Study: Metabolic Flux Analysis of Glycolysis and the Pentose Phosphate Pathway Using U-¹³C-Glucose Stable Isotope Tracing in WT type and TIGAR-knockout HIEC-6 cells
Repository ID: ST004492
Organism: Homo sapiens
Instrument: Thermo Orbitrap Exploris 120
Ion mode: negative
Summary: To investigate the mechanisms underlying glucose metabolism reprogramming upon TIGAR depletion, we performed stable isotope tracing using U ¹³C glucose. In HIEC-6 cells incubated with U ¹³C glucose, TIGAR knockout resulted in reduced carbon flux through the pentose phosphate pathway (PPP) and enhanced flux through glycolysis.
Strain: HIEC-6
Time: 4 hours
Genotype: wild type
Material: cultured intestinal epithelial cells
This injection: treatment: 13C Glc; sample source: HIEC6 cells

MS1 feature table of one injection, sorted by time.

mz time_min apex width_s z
117.9287 0.50 1.2e6 4 -
239.1264 0.50 8.9e5 2 1
159.9392 0.50 6.8e5 5 -
98.9491 0.50 4.7e5 1 -
472.2188 0.50 2.3e5 4 -
309.1704 0.50 2.2e5 4 1
333.0855 0.50 2.1e5 1 -
334.0833 0.50 1.9e5 2 -
610.2764 0.50 1.7e5 4 1
222.1580 0.50 1.4e5 2 -
834.5294 0.50 1.4e5 5 1
506.2888 0.50 5.5e5 5 1
554.2894 0.50 5.2e5 6 -
169.1234 0.50 2.9e5 3 -
552.2733 0.51 1.2e6 5 1
414.2134 0.51 1.0e6 3 1
183.1027 0.51 1.4e5 2 -
213.1496 0.51 6.4e5 2 1
883.5342 0.51 5.1e5 5 -
163.8403 0.51 4.6e5 2 -
167.0201 0.51 2.1e5 1 -
149.0096 0.51 1.8e5 1 -
215.1289 0.51 1.7e5 2 -
887.5538 0.51 1.7e5 4 1
114.9341 0.52 5.6e5 5 -
143.1078 0.52 1.0e6 1 -
885.5500 0.52 8.4e5 4 -
117.9287 0.53 1.1e6 2 -
269.1395 0.53 4.9e5 3 1
256.1555 0.53 2.8e5 2 1
304.9791 0.53 2.7e5 7 -
122.0612 0.53 1.6e5 1 -
608.3934 0.53 1.6e5 5 1
72.9931 0.53 1.5e5 3 -
160.9355 0.53 1.6e6 6 -
168.9894 0.53 5.9e5 6 -
225.1496 0.53 5.3e5 3 1
583.3597 0.53 2.9e5 4 1
884.5376 0.53 2.6e5 5 -
191.1077 0.53 2.6e5 2 -
